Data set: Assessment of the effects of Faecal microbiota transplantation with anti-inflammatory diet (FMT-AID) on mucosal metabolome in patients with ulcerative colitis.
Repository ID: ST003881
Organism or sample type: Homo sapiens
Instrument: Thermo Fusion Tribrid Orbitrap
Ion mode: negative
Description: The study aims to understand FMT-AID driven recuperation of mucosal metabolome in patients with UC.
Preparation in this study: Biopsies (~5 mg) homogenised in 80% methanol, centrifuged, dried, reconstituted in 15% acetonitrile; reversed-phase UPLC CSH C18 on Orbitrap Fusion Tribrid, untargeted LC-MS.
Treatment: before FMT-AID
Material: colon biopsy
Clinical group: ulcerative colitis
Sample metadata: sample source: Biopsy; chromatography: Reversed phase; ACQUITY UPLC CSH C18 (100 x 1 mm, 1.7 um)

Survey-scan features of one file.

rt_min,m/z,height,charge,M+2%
10.06,564.394,1.1e4,-,-
10.09,279.233,8.3e4,1,-
10.09,173.539,6.3e4,-,-
10.09,347.184,6.0e4,-,-
10.09,367.192,4.6e4,-,-
10.09,491.276,4.6e4,-,-
10.09,666.396,2.3e4,-,-
10.09,253.083,2.1e4,-,-
10.09,498.289,1.3e4,-,-
10.09,398.132,1.2e4,-,-
10.09,195.139,1.1e4,-,-
10.09,169.087,1.1e4,-,-
10.12,415.110,5.0e4,-,-
10.12,660.369,4.3e4,-,-
10.12,271.192,4.1e4,-,-
10.12,91.006,2.7e4,-,-
10.12,283.192,1.7e4,-,-
10.12,157.087,1.4e4,-,-
10.12,303.135,1.1e4,-,-
10.12,135.045,1.1e4,-,-
10.12,389.254,1.1e4,-,-
10.12,240.132,1.1e4,-,-
10.15,391.270,7.2e4,-,-
10.15,247.170,6.6e4,-,-
10.15,239.068,2.5e4,-,-
10.15,341.233,1.8e4,-,-
10.15,461.165,1.7e4,-,-
10.15,112.999,1.2e4,-,-
10.15,255.197,1.1e4,-,-
10.15,112.987,1.0e4,-,-
10.15,102.938,1.0e4,-,-
10.18,475.268,7.8e4,-,-
10.18,389.237,5.7e4,-,-
10.18,511.274,4.2e4,-,-
10.18,267.197,3.7e4,-,-
10.18,377.210,2.5e4,-,-
10.18,521.258,1.7e4,-,-
10.18,452.315,1.6e4,-,-
10.18,493.263,1.3e4,-,-
10.18,565.285,1.0e4,-,-
10.21,379.157,7.6e4,1,-
10.21,215.165,6.9e4,-,-
10.21,499.310,6.3e4,-,-
10.21,221.155,5.9e4,-,-
10.21,528.264,2.6e4,-,-
10.21,355.167,2.5e4,-,-
10.21,466.167,2.4e4,-,-
10.21,600.324,2.2e4,-,-
10.21,429.159,1.8e4,-,-
10.21,509.258,1.7e4,-,-
10.21,507.280,1.3e4,-,-
10.24,551.305,8.8e4,-,-
10.24,510.253,6.3e4,1,-
10.24,427.164,4.1e4,-,-
10.24,454.235,3.7e4,-,-
10.24,408.161,2.9e4,-,-
10.24,555.336,2.6e4,-,-
10.24,472.246,2.5e4,-,-
10.24,513.289,2.5e4,-,-
10.24,467.248,2.2e4,-,-
10.24,448.255,2.1e4,-,-
10.24,662.365,2.0e4,-,-
10.24,523.311,1.7e4,-,-
10.24,291.233,1.6e4,-,-
10.24,835.535,1.3e4,-,-
10.24,526.329,1.3e4,-,-
10.24,114.990,1.2e4,-,-
10.24,84.990,1.2e4,-,-
10.24,325.238,1.2e4,-,-
10.24,567.300,1.1e4,-,-
10.27,337.239,3.7e4,-,-
10.27,782.330,3.7e4,1,-
10.27,469.227,2.9e4,-,-
10.27,328.904,2.1e4,-,-
10.27,476.315,1.8e4,-,-
10.27,315.197,1.8e4,-,-
10.27,523.287,1.6e4,-,-
10.27,369.228,1.5e4,-,-
10.27,101.941,1.4e4,-,-
10.30,276.197,4.9e4,-,-
10.30,305.212,4.1e4,-,-
10.30,477.250,2.6e4,-,-
10.30,325.196,1.5e4,-,-
10.30,258.916,1.5e4,-,-
10.30,394.175,1.4e4,-,-
10.30,148.939,1.4e4,-,-
10.30,162.982,1.4e4,-,-
10.30,605.314,1.1e4,-,-
10.30,112.988,1.0e4,-,-
10.33,497.295,8.1e4,-,-
10.33,285.207,5.5e4,-,-
10.33,383.223,5.4e4,-,-
10.33,241.181,5.2e4,-,-
10.33,316.948,4.7e4,-,-
10.33,407.187,3.4e4,-,-
10.33,479.248,3.3e4,-,-
10.33,789.549,2.9e4,-,-
10.33,226.966,2.3e4,-,-
10.33,323.169,2.3e4,-,-
10.33,384.935,1.8e4,-,-
10.33,516.308,1.6e4,-,-
10.33,372.901,1.3e4,-,-
10.33,184.916,1.2e4,-,-
10.33,614.373,1.2e4,-,-
10.33,832.600,1.1e4,-,-
10.36,310.931,7.3e4,-,-
10.36,541.321,6.7e4,-,-
10.36,571.289,5.8e4,-,-
10.36,527.305,5.7e4,1,-
10.36,194.924,4.5e4,-,-
10.36,378.919,3.5e4,-,-
10.36,260.916,3.4e4,-,-
10.36,644.394,3.1e4,-,-
10.36,365.140,3.0e4,-,-
10.36,198.932,2.8e4,-,-
10.36,148.919,2.8e4,-,-
10.36,173.926,2.7e4,-,-
10.36,760.514,2.5e4,-,-
10.36,574.313,2.1e4,-,-
10.36,549.288,1.8e4,-,-
10.36,129.936,1.7e4,-,-
10.36,509.331,1.4e4,-,-
10.36,523.274,1.3e4,-,-
10.36,262.912,1.3e4,-,-
10.36,657.332,1.3e4,-,-
10.36,357.280,1.3e4,-,-
10.36,367.159,1.2e4,-,-
10.36,557.458,1.2e4,-,-
10.36,861.551,1.2e4,-,-
10.36,834.530,1.1e4,-,-
10.39,328.162,8.0e4,2,-
10.39,393.172,8.0e4,-,-
10.39,599.321,6.6e4,-,-
10.39,435.164,5.4e4,-,-
10.39,338.132,5.2e4,-,-
10.39,353.128,4.4e4,-,-
10.39,339.215,4.1e4,-,-
10.39,398.190,4.1e4,-,-
10.39,441.162,3.7e4,-,-
10.39,517.215,2.7e4,-,-
10.39,460.186,2.6e4,-,-
10.39,304.914,2.5e4,-,-
10.39,553.321,2.4e4,-,-
10.39,409.236,2.4e4,-,-
10.39,499.204,2.3e4,-,-
10.39,483.306,1.8e4,-,-
10.39,642.405,1.5e4,-,-
10.39,513.274,1.5e4,-,-
10.39,482.252,1.5e4,-,-
10.39,596.363,1.4e4,-,-
10.39,104.954,1.4e4,-,-
10.39,675.328,1.4e4,-,-
10.39,425.231,1.4e4,-,-
10.39,333.135,1.3e4,-,-
10.39,112.988,1.2e4,-,-
10.39,127.015,1.0e4,-,-
10.42,447.252,7.8e4,-,-
10.42,830.593,7.4e4,-,-
10.42,750.545,5.6e4,-,-
10.42,495.279,5.4e4,-,-
10.42,379.180,4.1e4,-,-
10.42,411.215,3.2e4,-,-
10.42,552.309,2.8e4,-,-
10.42,497.258,2.4e4,-,-
10.42,341.234,2.1e4,-,-
10.42,277.181,1.5e4,-,-
10.42,836.545,1.4e4,-,-
10.42,536.300,1.2e4,-,-
10.45,376.156,5.4e4,-,-
10.45,287.223,1.5e4,-,-
10.45,477.343,1.4e4,-,-
10.45,429.232,1.3e4,-,-
10.45,606.275,1.1e4,-,-
10.48,301.217,6.3e4,-,-
10.48,229.181,5.3e4,-,-
10.48,455.203,3.4e4,-,-
10.48,363.254,2.2e4,-,-
10.48,311.179,1.5e4,-,-
10.48,199.098,1.1e4,-,-
10.50,286.185,4.9e4,-,-
10.50,299.149,4.8e4,-,-
10.50,375.239,4.3e4,-,-
10.50,357.202,2.9e4,-,-
10.50,319.239,2.9e4,-,-
10.50,336.160,2.7e4,-,-
10.50,595.289,2.2e4,-,-
10.50,378.242,2.1e4,-,-
10.50,378.277,1.9e4,-,-
10.50,309.153,1.8e4,-,-
10.50,701.513,1.5e4,-,-
10.53,483.242,7.9e4,-,-
10.53,788.546,6.8e4,-,-
10.53,243.197,6.5e4,-,-
10.53,311.223,4.9e4,-,-
10.53,507.315,4.8e4,1,-
10.53,521.331,4.1e4,1,-
10.53,478.294,4.0e4,-,-
10.53,786.530,3.8e4,-,-
10.53,831.596,3.7e4,-,-
10.53,525.326,3.6e4,-,-
10.53,885.551,3.4e4,1,-
10.53,477.179,3.1e4,-,-
10.53,810.530,2.9e4,1,-
10.53,428.220,2.6e4,-,-
10.53,429.174,2.1e4,-,-
10.53,500.313,1.9e4,-,-
10.53,555.300,1.9e4,-,-
10.53,495.316,1.7e4,-,-
10.53,462.269,1.6e4,-,-
10.53,521.295,1.5e4,-,-
10.53,487.274,1.4e4,-,-
10.53,812.546,1.3e4,-,-
10.53,171.103,1.3e4,-,-
10.53,311.158,1.1e4,-,-
10.53,145.087,1.0e4,-,-
10.56,407.257,8.2e4,1,26
10.56,515.305,5.3e4,-,-
10.56,409.273,5.1e4,-,-
10.56,619.289,4.8e4,-,-
10.56,494.325,2.7e4,-,-
10.56,315.197,2.7e4,-,-
10.56,465.233,2.5e4,-,-
10.56,751.548,2.5e4,-,-
10.56,498.299,2.3e4,-,-
10.56,299.223,2.2e4,-,-
10.56,465.305,2.1e4,-,-
10.56,283.228,1.9e4,-,-
10.56,415.226,1.6e4,-,-
10.56,430.177,1.6e4,-,-
10.56,496.283,1.5e4,-,-
10.56,540.346,1.5e4,-,-
10.56,546.282,1.4e4,-,-
10.56,522.325,1.4e4,-,-
10.56,693.624,1.3e4,-,-
10.56,392.229,1.2e4,-,-
10.59,562.315,7.7e4,-,-
10.59,395.175,2.3e4,-,-
10.59,353.216,1.9e4,-,-
10.59,434.276,1.5e4,-,-
10.59,771.519,1.2e4,-,-
10.59,128.959,1.2e4,-,-
10.59,403.262,1.1e4,-,-
10.59,514.330,9.8e3,-,-
10.62,556.326,3.1e4,-,-
10.62,90.994,3.1e4,-,-
10.62,313.176,2.9e4,-,-
10.62,419.257,2.6e4,-,-
10.62,624.394,1.6e4,-,-
10.62,84.990,1.3e4,-,-
10.62,369.174,1.2e4,-,-
10.65,377.273,8.2e4,-,-
10.65,353.306,6.7e4,-,-
10.65,146.923,6.3e4,-,-
10.65,522.284,6.0e4,-,-
10.65,360.161,5.7e4,-,-
10.65,285.244,4.8e4,-,-
10.65,372.312,3.9e4,-,-
10.65,662.332,3.2e4,-,-
10.65,427.262,3.2e4,-,-
10.65,552.367,2.9e4,-,-
10.65,510.290,2.5e4,-,-
10.65,353.179,2.5e4,-,-
10.65,483.295,1.8e4,-,-
10.65,325.196,1.8e4,-,-
10.65,620.293,1.7e4,-,-
10.65,542.313,1.7e4,-,-
10.65,452.278,1.6e4,-,-
10.65,329.270,1.5e4,-,-
10.65,778.567,1.1e4,-,-
10.68,600.290,1.8e4,-,-
10.68,362.283,1.8e4,-,-
10.68,449.150,1.4e4,-,-
10.71,518.250,3.5e4,-,-
10.71,365.232,2.9e4,-,-
10.71,612.331,2.4e4,-,-
10.71,369.301,2.3e4,-,-
10.71,564.240,2.2e4,-,-
10.71,361.206,1.9e4,-,-
10.71,459.216,1.0e4,-,-
10.74,483.209,2.9e4,-,-
10.74,333.184,2.4e4,-,-
10.74,269.131,1.6e4,-,-
10.74,153.019,1.1e4,-,-
10.74,561.358,1.0e4,-,-
10.77,442.167,7.7e4,1,-
10.77,594.396,7.2e4,1,-
10.77,134.894,4.0e4,-,-
10.77,405.174,3.7e4,-,-
10.77,284.223,3.2e4,-,-
10.77,384.161,3.1e4,-,-
10.77,600.204,3.1e4,-,-
10.77,592.266,2.8e4,-,-
10.77,638.331,2.2e4,-,-
10.77,100.935,2.1e4,-,-
10.77,464.337,2.0e4,-,-
10.77,376.129,2.0e4,-,-
10.77,187.942,2.0e4,-,-
10.77,492.182,1.9e4,-,-
10.77,377.201,1.9e4,-,-
10.77,418.309,1.8e4,-,-
10.77,115.934,1.7e4,-,-
10.77,232.932,1.4e4,-,-
10.77,311.179,1.4e4,-,-
10.77,370.182,1.3e4,-,-
10.77,325.238,1.1e4,-,-
10.77,232.993,1.1e4,-,-
10.77,363.221,1.1e4,-,-
10.80,437.304,7.8e4,1,-
10.80,381.196,5.9e4,-,-
10.80,299.031,5.8e4,-,-
10.80,427.201,5.7e4,-,-
10.80,374.132,5.6e4,-,-
10.80,118.927,4.9e4,-,-
10.80,327.191,4.8e4,-,-
10.80,408.252,4.5e4,-,-
10.80,353.201,3.6e4,-,-
10.80,337.206,3.2e4,-,-
10.80,301.239,3.0e4,-,-
10.80,400.156,2.6e4,-,-
10.80,542.324,2.4e4,-,-
10.80,496.341,2.4e4,-,-
10.80,492.346,2.2e4,-,-
10.80,379.269,2.0e4,-,-
10.80,421.227,1.7e4,-,-
10.80,118.933,1.4e4,-,-
10.80,136.892,1.1e4,-,-
10.80,209.990,1.1e4,-,-
10.80,133.014,1.1e4,-,-
10.83,457.157,3.5e4,-,-
10.83,403.164,2.9e4,-,-
10.83,397.169,1.8e4,-,-
10.83,183.030,1.5e4,-,-
10.83,100.931,1.5e4,-,-
10.83,299.160,1.4e4,-,-
10.83,245.049,1.4e4,-,-
10.83,276.172,1.3e4,-,-
10.83,168.030,1.3e4,-,-
10.83,116.931,1.2e4,-,-
10.83,311.158,1.1e4,-,-
10.86,333.220,5.8e4,-,-
10.86,299.223,4.2e4,-,-
10.86,100.935,2.6e4,-,-
10.86,249.153,2.2e4,-,-
10.86,115.923,2.0e4,-,-
10.86,747.399,1.9e4,-,-
10.86,287.223,1.3e4,-,-
10.86,117.936,1.1e4,-,-
10.86,135.030,1.1e4,-,-
10.89,632.318,6.2e4,-,-
10.89,367.247,4.1e4,-,-
10.89,335.236,2.4e4,-,-
10.89,614.346,2.1e4,-,-
10.89,458.268,2.1e4,-,-
10.89,319.192,1.7e4,-,-
10.89,436.254,1.4e4,-,-
10.89,103.003,1.4e4,-,-
10.89,429.232,8.9e3,-,-
10.92,539.342,5.1e4,-,-
10.92,554.383,4.1e4,-,-
10.92,467.315,2.7e4,-,-
10.92,594.282,2.6e4,-,-
10.92,165.019,1.4e4,-,-
10.92,351.186,1.3e4,-,-
10.92,294.179,1.3e4,-,-
10.95,295.228,8.5e4,-,-
10.95,440.224,2.0e4,-,-
10.95,727.419,1.8e4,-,-
10.95,457.227,1.6e4,-,-
10.95,169.087,1.0e4,-,-
10.95,138.056,9.6e3,-,-
10.98,552.331,9.1e4,-,-
10.98,309.175,7.4e4,1,-
10.98,337.184,2.8e4,-,-
10.98,365.270,2.4e4,-,-
10.98,473.283,2.2e4,-,-
10.98,325.198,1.7e4,-,-
10.98,325.248,1.4e4,-,-
10.98,226.966,1.3e4,-,-
10.98,745.551,1.2e4,-,-
10.98,493.263,1.0e4,-,-
10.98,401.246,9.1e3,-,-
11.01,313.165,9.1e4,-,-
11.01,275.169,6.5e4,-,-
11.01,359.190,6.4e4,1,-
11.01,511.310,5.6e4,-,-
11.01,431.195,2.9e4,-,-
11.01,570.282,2.7e4,-,-
11.01,650.459,2.6e4,-,-
11.01,428.187,2.2e4,-,-
11.01,484.246,2.2e4,-,-
11.01,412.193,2.1e4,-,-
11.01,303.200,1.8e4,-,-
11.01,321.211,1.8e4,-,-
11.01,682.591,1.7e4,-,-
11.01,367.231,1.4e4,-,-
11.01,285.126,1.4e4,-,-
11.01,381.232,1.4e4,-,-
11.04,470.198,5.5e4,1,-
11.04,351.254,1.8e4,-,-
11.04,431.257,1.5e4,-,-
